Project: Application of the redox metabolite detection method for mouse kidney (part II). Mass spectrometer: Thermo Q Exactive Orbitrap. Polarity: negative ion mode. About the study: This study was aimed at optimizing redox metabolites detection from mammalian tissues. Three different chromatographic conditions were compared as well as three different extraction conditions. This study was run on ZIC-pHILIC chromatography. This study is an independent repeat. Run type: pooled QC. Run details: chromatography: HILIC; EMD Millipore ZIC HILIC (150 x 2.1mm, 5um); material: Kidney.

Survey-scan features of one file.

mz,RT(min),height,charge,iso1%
355.265,1.85,5.0e4,-,-
293.143,1.85,4.7e4,-,-
309.280,1.87,3.4e5,-,-
537.508,1.87,1.3e5,-,-
878.596,1.87,4.2e5,1,73
890.560,1.87,3.3e5,1,49
892.575,1.87,2.9e5,1,56
342.247,1.87,2.8e5,-,-
876.581,1.87,2.3e5,-,-
312.172,1.87,2.2e5,-,-
267.233,1.87,2.1e5,1,29
838.565,1.87,1.6e5,-,-
786.512,1.87,1.2e5,-,-
94.734,1.87,1.0e5,-,-
96.399,1.87,8.1e4,-,-
96.397,1.87,7.8e4,-,-
332.268,1.87,7.5e4,-,-
697.484,1.87,6.4e4,-,-
381.013,1.87,6.0e4,-,-
386.237,1.87,5.9e4,-,-
346.169,1.87,5.5e4,-,-
644.601,1.87,5.4e4,-,-
509.289,1.87,5.4e4,-,-
291.160,1.87,5.3e4,-,-
243.016,1.87,4.9e4,-,-
313.078,1.89,2.3e5,-,-
351.979,1.89,6.5e4,-,-
318.998,1.90,4.2e5,1,20
306.985,1.90,2.3e5,1,26
792.545,1.90,2.1e5,-,-
96.287,1.90,1.7e5,-,-
347.034,1.90,1.7e5,-,-
816.544,1.90,1.6e5,-,-
851.570,1.90,1.4e5,-,-
87.009,1.90,1.1e5,-,-
454.968,1.90,1.1e5,-,-
238.128,1.90,1.1e5,-,-
297.047,1.90,9.5e4,-,-
302.220,1.90,9.3e4,-,-
269.212,1.90,9.0e4,1,21
84.842,1.90,8.8e4,-,-
94.732,1.90,8.0e4,-,-
240.059,1.90,7.1e4,-,-
90.952,1.90,6.4e4,-,-
699.498,1.90,5.8e4,-,-
327.180,1.90,5.5e4,-,-
265.163,1.90,4.6e4,-,-
242.013,1.92,3.8e5,-,-
391.025,1.92,8.1e4,-,-
237.186,1.92,4.1e5,1,17
239.060,1.92,3.7e5,-,-
524.299,1.92,2.6e5,1,34
251.202,1.92,2.3e5,-,-
227.997,1.92,1.9e5,-,-
896.603,1.92,1.7e5,-,-
297.244,1.92,1.6e5,-,-
223.028,1.92,1.3e5,-,-
242.221,1.92,1.2e5,-,-
271.228,1.92,1.1e5,-,-
248.080,1.92,1.1e5,-,-
343.250,1.92,9.8e4,-,-
642.487,1.92,9.0e4,-,-
295.228,1.92,8.8e4,-,-
90.954,1.92,8.2e4,-,-
93.620,1.92,8.2e4,-,-
390.240,1.92,8.2e4,-,-
324.091,1.92,8.1e4,-,-
285.222,1.92,7.8e4,-,-
483.272,1.92,7.4e4,-,-
298.156,1.92,6.9e4,-,-
440.952,1.92,6.6e4,-,-
531.272,1.92,6.4e4,-,-
205.160,1.95,2.7e5,-,-
643.291,1.95,2.6e5,1,45
265.157,1.95,1.4e5,-,-
132.929,1.95,1.3e5,-,-
315.291,1.95,1.2e5,-,-
169.992,1.95,1.1e5,-,-
568.269,1.95,7.7e4,-,-
552.273,1.95,6.7e4,-,-
221.182,1.95,6.7e4,-,-
224.083,1.95,6.4e4,-,-
307.081,1.95,5.7e4,-,-
241.145,1.95,5.5e4,-,-
314.078,1.95,4.6e4,-,-
291.124,1.95,4.6e4,-,-
300.262,1.95,4.5e4,-,-
393.022,1.95,4.3e4,-,-
410.976,1.97,2.8e5,1,17
96.977,1.97,3.3e5,-,-
228.205,1.97,2.9e5,-,-
225.186,1.97,2.8e5,1,20
616.473,1.97,2.7e5,1,40
223.170,1.97,2.6e5,1,18
200.174,1.97,1.6e5,-,-
793.548,1.97,1.4e5,-,-
614.457,1.97,1.3e5,1,53
385.224,1.97,1.1e5,-,-
485.682,1.97,9.0e4,-,-
255.222,1.97,8.7e4,-,-
750.550,1.97,8.5e4,-,-
152.989,1.97,8.5e4,-,-
228.014,1.97,8.4e4,-,-
291.003,1.97,7.0e4,-,-
241.181,1.97,6.6e4,-,-
343.261,1.97,6.6e4,-,-
135.045,1.97,6.2e4,-,-
253.145,1.97,5.4e4,-,-
234.158,1.97,5.4e4,-,-
236.096,1.97,4.9e4,-,-
249.186,1.97,4.4e4,-,-
339.327,1.97,4.0e4,-,-
274.002,1.97,3.8e4,-,-
621.306,1.99,1.5e5,-,-
547.962,2.00,2.0e5,1,23
544.268,2.00,1.3e5,1,32
496.268,2.00,8.4e4,-,-
354.102,2.00,8.2e4,-,-
316.949,2.00,7.3e4,-,-
149.995,2.00,6.9e4,-,-
244.138,2.00,6.6e4,-,-
299.202,2.00,6.4e4,-,-
465.319,2.00,5.9e4,-,-
275.007,2.00,5.6e4,-,-
243.196,2.00,4.9e4,-,-
371.066,2.00,4.5e4,-,-
266.140,2.00,4.3e4,-,-
255.160,2.00,3.8e4,-,-
314.951,2.02,1.4e5,-,-
597.305,2.02,8.1e4,-,-
673.485,2.02,3.8e4,-,-
258.008,2.02,2.4e5,-,-
227.021,2.02,1.9e5,-,-
171.066,2.02,8.0e4,-,-
238.145,2.02,7.8e4,-,-
528.273,2.02,7.5e4,-,-
228.160,2.02,6.9e4,-,-
714.511,2.02,6.8e4,-,-
119.050,2.02,6.5e4,-,-
93.619,2.02,5.6e4,-,-
236.078,2.02,5.0e4,-,-
237.149,2.02,4.8e4,-,-
223.134,2.02,4.8e4,-,-
419.257,2.02,4.6e4,-,-
254.176,2.02,4.0e4,-,-
267.160,2.02,4.0e4,-,-
583.346,2.04,3.0e5,-,-
185.155,2.04,2.4e5,-,-
462.299,2.04,1.5e5,1,31
329.190,2.04,1.5e5,-,-
605.329,2.04,1.4e5,-,-
185.118,2.04,1.0e5,-,-
221.155,2.04,9.6e4,-,-
240.160,2.04,9.2e4,-,-
463.283,2.04,8.8e4,-,-
371.208,2.04,8.2e4,-,-
622.310,2.04,7.7e4,-,-
226.181,2.04,6.8e4,-,-
299.026,2.04,5.6e4,-,-
522.356,2.04,4.5e4,-,-
367.358,2.04,4.4e4,-,-
607.344,2.04,4.3e4,-,-
226.012,2.04,4.3e4,-,-
280.207,2.04,4.2e4,-,-
269.139,2.04,4.0e4,-,-
313.239,2.04,4.0e4,-,-
252.160,2.04,3.9e4,-,-
474.689,2.04,3.8e4,-,-
628.328,2.06,3.7e5,-,-
525.281,2.06,2.4e5,1,14
571.290,2.06,1.8e5,1,28
478.294,2.07,3.3e5,1,31
436.284,2.07,2.0e5,1,23
476.278,2.07,1.8e5,-,-
796.566,2.07,1.4e5,-,-
464.315,2.07,1.3e5,-,-
486.344,2.07,9.5e4,-,-
125.900,2.07,8.9e4,-,-
261.007,2.07,7.2e4,-,-
427.213,2.07,7.2e4,-,-
612.391,2.07,7.1e4,1,38
540.330,2.07,7.1e4,-,-
595.289,2.07,7.0e4,-,-
488.359,2.07,6.4e4,-,-
508.327,2.07,5.9e4,-,-
211.134,2.07,5.0e4,-,-
225.149,2.07,4.8e4,-,-
272.187,2.07,4.5e4,-,-
297.279,2.07,4.4e4,-,-
260.129,2.07,4.1e4,-,-
570.377,2.07,3.8e4,-,-
453.282,2.09,1.8e5,-,-
606.341,2.09,9.4e4,-,-
604.326,2.09,4.0e5,-,-
151.040,2.09,2.6e5,-,-
169.123,2.09,1.9e5,-,-
226.145,2.09,1.8e5,1,20
433.236,2.09,1.8e5,-,-
629.331,2.09,1.8e5,1,28
239.165,2.09,1.1e5,-,-
105.989,2.09,1.0e5,-,-
213.103,2.09,9.7e4,-,-
253.144,2.09,6.9e4,-,-
265.163,2.09,5.0e4,-,-
257.176,2.09,4.9e4,-,-
598.373,2.09,4.8e4,-,-
435.252,2.12,2.9e5,-,-
460.328,2.12,2.3e5,-,-
202.026,2.12,9.5e4,-,-
224.083,2.12,8.8e4,-,-
187.134,2.12,7.1e4,-,-
191.108,2.12,7.0e4,-,-
243.992,2.12,7.0e4,-,-
484.328,2.12,6.4e4,-,-
270.171,2.12,6.3e4,-,-
395.257,2.12,6.1e4,-,-
122.025,2.12,6.0e4,-,-
871.660,2.12,5.6e4,-,-
307.081,2.12,5.2e4,-,-
167.108,2.12,5.2e4,-,-
270.117,2.12,5.1e4,-,-
267.143,2.12,5.1e4,-,-
481.235,2.12,4.7e4,-,-
699.499,2.12,4.6e4,-,-
482.314,2.12,4.5e4,-,-
602.309,2.12,4.5e4,-,-
238.109,2.12,4.4e4,-,-
285.086,2.12,4.3e4,-,-
608.356,2.12,4.3e4,-,-
438.299,2.12,4.0e4,-,-
640.349,2.12,4.0e4,-,-
341.114,2.12,3.8e4,-,-
423.252,2.12,3.8e4,-,-
570.342,2.14,1.3e5,1,39
398.328,2.14,4.6e4,-,-
316.041,2.14,4.5e4,-,-
244.155,2.14,1.8e5,1,16
135.030,2.14,9.9e4,-,-
568.363,2.14,8.7e4,1,27
434.239,2.14,6.2e4,-,-
258.117,2.14,6.1e4,-,-
459.251,2.14,5.6e4,-,-
282.044,2.14,5.4e4,-,-
386.212,2.14,4.7e4,-,-
225.149,2.14,4.7e4,-,-
502.292,2.14,4.5e4,-,-
412.117,2.14,4.4e4,-,-
220.147,2.14,4.3e4,-,-
432.297,2.14,3.8e4,-,-
454.284,2.14,3.8e4,-,-
234.158,2.14,3.7e4,-,-
494.325,2.16,1.2e5,1,34
200.129,2.17,1.8e5,-,-
155.108,2.17,1.4e5,-,-
169.087,2.17,1.1e5,-,-
431.218,2.17,9.2e4,1,14
457.234,2.17,8.7e4,-,-
183.103,2.17,8.7e4,-,-
166.040,2.17,8.0e4,-,-
105.019,2.17,7.6e4,-,-
461.331,2.17,7.0e4,-,-
300.935,2.17,5.7e4,-,-
639.397,2.17,4.2e4,-,-
90.954,2.17,4.1e4,-,-
445.234,2.17,3.9e4,-,-
111.009,2.17,3.9e4,-,-
232.925,2.19,9.5e4,-,-
102.056,2.19,9.3e4,-,-
436.256,2.19,8.3e4,-,-
873.675,2.19,6.4e4,-,-
135.045,2.19,6.3e4,-,-
137.036,2.19,6.0e4,-,-
155.071,2.19,5.7e4,-,-
113.024,2.19,5.6e4,-,-
127.040,2.19,5.5e4,-,-
99.009,2.19,5.0e4,-,-
841.548,2.19,5.0e4,-,-
188.951,2.19,4.8e4,-,-
173.118,2.19,4.7e4,-,-
333.007,2.19,4.2e4,-,-
578.309,2.21,8.2e4,-,-
198.113,2.22,1.5e5,-,-
301.157,2.22,1.3e5,1,18
554.311,2.22,1.1e5,1,40
242.140,2.22,1.1e5,1,22
559.335,2.22,1.1e5,-,-
182.010,2.22,1.0e5,-,-
244.985,2.22,7.6e4,-,-
750.549,2.22,6.9e4,-,-
806.595,2.22,6.5e4,-,-
464.278,2.22,5.3e4,-,-
239.129,2.22,5.1e4,-,-
191.020,2.22,5.0e4,-,-
185.082,2.22,5.0e4,-,-
395.054,2.22,5.0e4,-,-
671.468,2.22,4.8e4,-,-
187.098,2.22,4.5e4,-,-
131.071,2.22,4.2e4,-,-
365.994,2.22,3.7e4,-,-
94.733,2.22,3.7e4,-,-
242.176,2.24,1.5e5,-,-
226.181,2.24,6.2e4,-,-
369.312,2.24,4.5e4,-,-
141.092,2.24,8.2e4,-,-
361.202,2.24,7.5e4,-,-
302.061,2.24,6.6e4,-,-
236.105,2.24,6.1e4,-,-
77.970,2.24,5.1e4,-,-
199.134,2.24,4.8e4,-,-
345.207,2.24,4.7e4,-,-
107.050,2.24,3.8e4,-,-
86.000,2.26,2.6e5,-,-
187.007,2.26,1.4e5,-,-
185.987,2.26,1.0e5,-,-
294.135,2.26,7.2e4,1,27
277.156,2.26,6.4e4,-,-
256.155,2.26,5.9e4,-,-
114.020,2.26,5.4e4,-,-
119.050,2.26,5.3e4,-,-
111.045,2.26,4.6e4,-,-
223.134,2.26,4.4e4,-,-
305.161,2.26,3.8e4,-,-
236.125,2.26,3.7e4,-,-
346.050,2.28,2.6e5,1,18
114.936,2.29,1.9e5,-,-
225.008,2.29,8.6e4,-,-
214.108,2.29,8.0e4,-,-
723.520,2.29,6.2e4,-,-
269.212,2.29,4.3e4,-,-
207.058,2.29,4.3e4,-,-
235.134,2.29,3.8e4,-,-
371.066,2.29,3.8e4,-,-
398.102,2.31,1.7e5,1,21
153.019,2.31,2.7e5,-,-
186.113,2.31,2.1e5,-,-
341.281,2.31,1.3e5,1,21
159.103,2.31,8.8e4,-,-
459.327,2.31,6.8e4,-,-
246.992,2.31,6.2e4,-,-
149.097,2.31,6.0e4,-,-
312.055,2.31,5.5e4,-,-
268.155,2.31,5.4e4,-,-
137.024,2.31,4.9e4,-,-
254.140,2.31,4.8e4,-,-
313.119,2.33,4.3e4,-,-
215.020,2.34,1.7e5,-,-
243.171,2.34,9.9e4,-,-
228.015,2.34,5.3e4,-,-
242.013,2.34,4.0e4,-,-
213.143,2.34,3.9e4,-,-
360.239,2.36,1.0e5,-,-
145.077,2.36,8.8e4,-,-
298.943,2.36,7.1e4,-,-
188.093,2.36,6.0e4,-,-
88.040,2.36,4.7e4,-,-
311.080,2.36,4.6e4,-,-
228.160,2.36,4.1e4,-,-
94.733,2.36,3.7e4,-,-
216.124,2.39,3.0e5,-,-
257.176,2.39,2.3e5,1,14
142.070,2.39,2.1e5,-,-
221.037,2.39,1.9e5,1,16
207.012,2.39,1.7e5,-,-
232.925,2.39,1.3e5,-,-
331.007,2.39,1.1e5,1,24
122.995,2.39,8.7e4,-,-
154.947,2.39,7.6e4,-,-
127.076,2.39,7.3e4,-,-
98.025,2.39,6.0e4,-,-
873.676,2.39,5.4e4,-,-
249.070,2.39,4.0e4,-,-
228.124,2.41,1.1e5,-,-
147.020,2.41,3.2e5,-,-
251.086,2.41,2.3e5,-,-
279.992,2.41,1.9e5,-,-
186.059,2.41,9.8e4,-,-
163.113,2.41,8.9e4,-,-
136.994,2.41,8.0e4,-,-
828.579,2.41,6.1e4,-,-
381.002,2.41,5.7e4,-,-
227.165,2.41,5.6e4,-,-
474.101,2.41,5.6e4,-,-
216.051,2.41,5.0e4,-,-
199.098,2.41,5.0e4,-,-
182.046,2.41,4.8e4,-,-
448.966,2.41,4.0e4,-,-
276.931,2.41,4.0e4,-,-
635.162,2.41,3.9e4,-,-
261.128,2.41,3.9e4,-,-
231.081,2.41,3.9e4,-,-
298.156,2.41,3.8e4,-,-
401.218,2.43,4.4e4,-,-
192.013,2.44,3.8e5,-,-
171.103,2.44,2.9e5,-,-
344.036,2.44,2.8e5,2,26
236.002,2.44,2.4e5,1,3
206.082,2.44,2.2e5,-,-
515.981,2.44,2.0e5,1,18
201.973,2.44,1.8e5,-,-
242.140,2.44,1.5e5,1,22
